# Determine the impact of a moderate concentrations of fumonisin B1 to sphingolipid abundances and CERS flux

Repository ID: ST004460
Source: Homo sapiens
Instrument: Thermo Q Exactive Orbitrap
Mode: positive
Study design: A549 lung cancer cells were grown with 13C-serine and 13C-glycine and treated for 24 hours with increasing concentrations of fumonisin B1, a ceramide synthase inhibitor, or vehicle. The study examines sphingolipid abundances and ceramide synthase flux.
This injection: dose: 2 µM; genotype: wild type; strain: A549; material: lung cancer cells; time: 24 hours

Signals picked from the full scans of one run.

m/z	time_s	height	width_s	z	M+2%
658.541	756	1.1e6	5	1	-
872.771	756	8.9e5	12	1	-
852.589	756	8.4e5	8	-	-
1936.600	756	3.3e5	3	-	-
806.569	756	3.3e5	9	1	-
641.514	756	3.2e5	3	-	-
766.538	756	3.2e5	20	1	-
785.627	756	3.1e5	8	-	-
1630.264	756	2.4e5	5	-	-
972.736	756	2.1e5	5	-	-
830.700	756	2.1e5	2	-	-
821.589	756	2.0e5	4	-	-
623.504	756	1.6e5	3	-	-
833.702	756	8.3e5	5	1	-
1020.348	756	5.5e5	5	1	-
762.629	756	4.6e5	7	-	-
663.495	756	3.5e5	4	-	-
998.246	756	3.4e5	6	-	-
790.575	756	2.4e5	2	-	-
927.742	757	1.1e6	12	-	-
815.681	757	9.7e5	4	-	-
886.631	757	9.2e5	13	1	-
613.556	757	8.7e5	7	1	-
853.726	757	7.4e5	24	-	-
825.648	757	7.1e5	8	-	-
742.576	757	7.0e5	10	1	-
790.679	757	6.3e5	6	-	-
489.416	757	5.0e5	19	-	-
827.653	757	4.0e5	6	-	-
943.716	757	3.8e5	12	1	-
809.652	757	3.4e5	7	-	-
699.664	757	3.3e5	5	-	-
517.447	757	2.8e5	20	-	-
532.466	757	2.3e5	20	-	-
990.285	757	1.8e5	6	-	-
677.681	757	1.6e5	4	-	-
787.670	757	1.9e6	6	-	-
777.561	757	1.3e6	6	-	-
1294.366	757	1.2e6	4	1	110
694.708	757	4.2e5	6	1	-
840.709	757	4.1e5	8	1	-
798.541	757	4.0e5	13	1	-
795.635	757	3.6e5	6	-	-
1570.210	757	2.6e5	4	-	-
819.571	757	2.5e5	5	-	-
1592.197	757	2.4e5	8	-	-
661.616	757	2.1e5	19	-	-
937.806	757	1.9e5	19	-	-
1527.157	758	2.6e5	6	-	-
1550.151	758	1.9e5	4	-	-
707.542	758	1.6e5	14	-	-
506.442	758	3.0e5	24	-	-
781.584	758	2.8e5	3	-	-
820.573	758	2.5e5	4	-	-
637.556	758	2.4e5	6	-	-
996.803	758	1.9e5	8	-	-
1002.850	758	1.9e5	21	-	-
800.600	758	1.9e5	4	-	-
828.657	758	1.9e5	4	-	-
793.594	758	1.8e5	12	-	-
790.560	758	1.6e5	8	-	-
660.490	758	1.6e5	9	-	-
852.649	759	1.1e6	8	1	18
578.523	759	3.0e5	9	-	-
851.780	759	2.5e5	30	-	-
791.345	759	1.9e5	7	-	-
1059.277	759	1.7e5	6	-	-
1052.866	759	1.7e5	14	-	-
823.659	759	5.9e5	7	-	-
927.823	759	2.1e5	19	-	-
822.756	759	2.0e5	16	-	-
311.258	759	1.7e5	6	-	-
852.802	759	1.6e5	13	-	-
620.598	760	8.1e5	5	1	-
1057.279	760	3.0e5	8	-	-
787.642	760	2.9e5	9	-	-
778.656	760	2.9e5	6	1	-
826.651	760	2.9e5	7	-	-
623.608	760	2.4e5	4	-	-
869.700	760	2.1e5	21	-	-
676.669	760	1.6e5	7	-	-
904.826	760	1.6e5	16	-	-
802.668	760	1.1e6	4	-	-
559.494	760	2.3e5	21	-	-
821.652	761	1.5e6	9	1	-
726.542	761	9.3e5	5	1	-
563.540	761	3.7e5	6	-	-
617.515	761	2.1e5	5	-	-
804.592	762	1.7e6	5	1	27
634.541	762	6.7e5	5	1	-
622.605	762	4.7e5	5	-	-
503.431	762	3.5e5	18	-	-
1058.277	762	2.7e5	6	-	-
757.595	762	2.6e5	3	-	-
639.497	762	2.2e5	5	-	-
854.673	762	2.1e5	10	-	-
602.588	762	1.7e5	4	-	-
615.572	762	1.6e5	3	-	-
914.665	762	6.0e5	14	1	25
1152.800	762	5.0e5	5	1	83
